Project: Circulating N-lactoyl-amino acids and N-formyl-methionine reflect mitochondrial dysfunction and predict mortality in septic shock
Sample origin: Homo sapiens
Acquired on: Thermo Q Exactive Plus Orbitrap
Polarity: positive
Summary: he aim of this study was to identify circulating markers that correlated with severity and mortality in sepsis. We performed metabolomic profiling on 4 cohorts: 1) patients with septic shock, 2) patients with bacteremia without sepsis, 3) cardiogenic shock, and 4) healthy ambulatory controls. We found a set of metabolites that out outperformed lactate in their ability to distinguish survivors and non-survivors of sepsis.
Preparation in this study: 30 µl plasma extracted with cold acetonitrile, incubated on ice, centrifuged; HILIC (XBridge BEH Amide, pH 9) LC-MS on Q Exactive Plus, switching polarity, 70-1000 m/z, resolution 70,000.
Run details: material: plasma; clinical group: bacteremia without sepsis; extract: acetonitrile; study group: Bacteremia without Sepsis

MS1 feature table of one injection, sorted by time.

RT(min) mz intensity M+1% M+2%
1.54 211.130 4.6e5 - -
1.54 211.144 4.5e5 - -
1.54 726.543 4.3e5 54 -
1.54 184.068 4.2e5 - -
1.54 764.523 3.6e5 - -
1.54 800.614 3.2e5 57 -
1.54 82.730 2.1e5 - -
1.54 791.622 1.9e5 - -
1.54 86.095 1.3e5 - -
1.56 746.568 1.5e6 55 18
1.56 718.574 1.4e6 46 -
1.56 200.164 1.3e6 - -
1.56 431.315 1.1e6 21 -
1.56 740.522 9.0e5 50 -
1.56 135.102 5.6e5 - -
1.56 334.119 3.5e5 - -
1.56 728.558 3.3e5 42 -
1.56 189.890 1.8e5 - -
1.58 137.071 1.5e6 11 -
1.58 704.524 1.1e6 43 -
1.58 742.537 1.0e6 46 -
1.58 81.393 9.0e5 - -
1.58 130.065 6.7e5 - -
1.58 125.000 6.6e5 - -
1.58 193.143 5.7e5 - -
1.58 700.527 4.7e5 - -
1.58 773.623 4.1e5 28 -
1.58 246.079 3.7e5 - -
1.58 196.144 3.4e5 39 -
1.58 224.164 3.2e5 - -
1.58 84.731 3.1e5 - -
1.58 169.133 2.9e5 - -
1.58 182.154 2.8e5 - -
1.58 692.559 2.6e5 - -
1.58 177.112 2.0e5 - -
1.58 760.675 1.9e5 - -
1.60 716.522 1.0e6 43 -
1.60 720.588 8.2e5 52 -
1.60 776.579 7.4e5 - -
1.60 143.107 5.7e5 - -
1.60 718.537 5.1e5 - -
1.60 678.506 4.9e5 - -
1.60 159.102 4.9e5 - -
1.60 412.097 4.1e5 - -
1.60 720.552 4.0e5 35 -
1.60 194.139 3.9e5 - -
1.60 760.510 3.1e5 - -
1.60 242.175 2.9e5 - -
1.60 125.096 2.9e5 - -
1.60 81.617 2.9e5 - -
1.60 87.622 2.6e5 - -
1.60 615.245 1.9e5 - -
1.60 98.060 1.8e5 - -
1.60 547.219 1.6e5 - -
1.60 87.734 1.1e5 - -
1.62 731.605 9.8e5 44 -
1.62 785.650 9.1e5 58 -
1.62 199.108 8.9e5 - -
1.62 674.531 6.5e5 - -
1.62 77.949 6.2e5 - -
1.62 774.563 6.1e5 - -
1.62 236.071 5.6e5 - -
1.62 647.512 5.4e5 - -
1.62 727.574 5.1e5 - -
1.62 757.621 4.9e5 - -
1.62 78.285 4.9e5 - -
1.62 904.589 4.9e5 - -
1.62 422.326 4.7e5 - -
1.62 448.342 4.3e5 - -
1.62 300.134 4.1e5 - -
1.62 590.454 4.1e5 - -
1.62 783.635 4.1e5 - -
1.62 816.620 4.0e5 50 -
1.62 810.654 3.9e5 - -
1.62 807.634 3.5e5 - -
1.62 880.589 3.5e5 - -
1.62 627.534 3.5e5 - -
1.62 208.170 3.2e5 - -
1.62 197.128 3.2e5 - -
1.62 603.534 3.0e5 - -
1.62 75.059 2.8e5 - -
1.62 430.243 2.6e5 - -
1.62 717.590 2.4e5 - -
1.62 852.559 2.1e5 - -
1.62 365.127 2.1e5 - -
1.62 844.653 1.9e5 - -
1.62 876.559 1.7e5 - -
1.62 879.702 1.6e5 - -
1.64 372.311 1.0e6 - -
1.64 136.076 9.3e5 - -
1.64 592.470 7.4e5 - -
1.64 575.372 5.0e5 35 -
1.64 316.111 4.4e5 28 -
1.64 552.403 3.4e5 - -
1.64 594.485 3.2e5 - -
1.64 150.091 2.5e5 - -
1.64 818.637 2.1e5 - -
1.64 152.128 1.8e5 - -
1.64 380.361 1.6e5 - -
1.64 221.092 1.3e5 - -
1.64 842.635 1.3e5 - -
1.66 570.356 1.0e6 32 -
1.66 550.387 8.6e5 34 -
1.66 285.124 8.3e5 - -
1.66 572.371 4.9e5 - -
1.66 100.076 4.4e5 - -
1.66 538.386 2.8e5 - -
1.66 199.001 2.5e5 - -
1.66 156.102 2.4e5 - -
1.66 499.320 2.0e5 - -
1.66 105.037 1.9e5 - -
1.68 548.371 1.0e6 32 -
1.68 358.295 9.5e5 - -
1.68 806.470 4.6e5 - -
1.68 536.370 2.5e5 - -
1.68 86.096 2.4e5 - -
1.68 744.302 1.4e5 - -
1.68 845.656 1.1e5 - -
1.70 368.279 1.3e6 26 -
1.70 356.279 1.1e6 22 -
1.70 510.393 6.4e5 - -
1.70 438.297 4.3e5 - -
1.70 580.409 3.6e5 - -
1.70 804.455 3.6e5 - -
1.70 582.423 2.7e5 - -
1.70 184.064 1.4e5 - -
1.72 542.323 1.5e6 33 -
1.72 991.671 1.4e6 68 21
1.72 554.393 1.2e6 34 -
1.72 508.340 8.0e5 27 -
1.72 104.107 6.4e5 - -
1.72 311.155 5.5e5 24 -
1.72 578.392 5.4e5 26 -
1.72 780.456 5.1e5 65 -
1.72 526.292 4.9e5 - -
1.72 124.083 3.8e5 - -
1.72 497.373 3.1e5 - -
1.72 504.345 2.4e5 - -
1.72 528.309 2.3e5 - -
1.72 130.083 1.6e5 - -
1.72 404.173 1.4e5 - -
1.72 794.470 1.3e5 - -
1.72 104.105 9.3e4 - -
1.72 219.076 6.9e4 - -
1.74 502.292 1.3e6 26 -
1.74 504.309 2.3e5 - -
1.74 534.294 2.3e5 - -
1.76 330.264 3.0e5 - -
1.76 152.102 2.9e5 - -
1.76 90.091 1.3e5 - -
1.76 989.655 1.1e5 - -
1.76 191.081 1.0e5 - -
1.76 243.134 9.3e4 - -
1.76 135.080 7.5e4 - -
1.76 598.265 7.3e4 - -
1.76 217.107 6.0e4 - -
1.78 195.113 5.3e5 - -
1.78 179.128 4.8e5 - -
1.78 166.050 4.7e5 - -
1.78 242.113 4.0e5 - -
1.78 302.244 2.4e5 - -
1.78 340.248 2.4e5 - -
1.78 500.276 1.8e5 - -
1.78 872.769 1.4e5 52 -
1.78 572.165 1.2e5 - -
1.78 148.039 1.2e5 - -
1.78 127.112 8.1e4 - -
1.78 369.351 7.3e4 - -
1.80 454.293 1.4e6 22 -
1.80 132.102 2.2e5 - -
1.80 111.055 1.9e5 - -
1.80 787.663 1.3e5 - -
1.80 902.815 1.1e5 - -
1.82 400.342 1.3e6 - -
1.82 203.091 9.7e5 9 -
1.82 185.044 9.4e5 10 -
1.82 203.055 8.9e5 12 -
1.82 218.092 8.7e5 - -
1.82 363.216 7.0e5 24 -
1.82 139.003 6.9e5 - -
1.82 80.049 6.5e5 - -
1.82 146.060 4.5e5 - -
1.82 294.155 4.1e5 - -
1.82 673.528 3.2e5 39 -
1.82 72.081 3.0e5 - -
1.82 345.206 2.6e5 - -
1.82 874.785 2.4e5 - -
1.82 145.076 2.0e5 - -
1.82 97.040 1.7e5 - -
1.82 421.269 1.5e5 - -
1.82 476.276 1.5e5 - -
1.82 154.086 1.4e5 - -
1.82 849.774 1.2e5 - -
1.82 759.634 1.2e5 - -
1.82 422.326 1.1e5 - -
1.82 677.550 1.0e5 - -
1.82 102.055 1.0e5 - -
1.82 846.753 9.1e4 - -
1.82 430.244 8.7e4 - -
1.82 170.071 7.2e4 - -
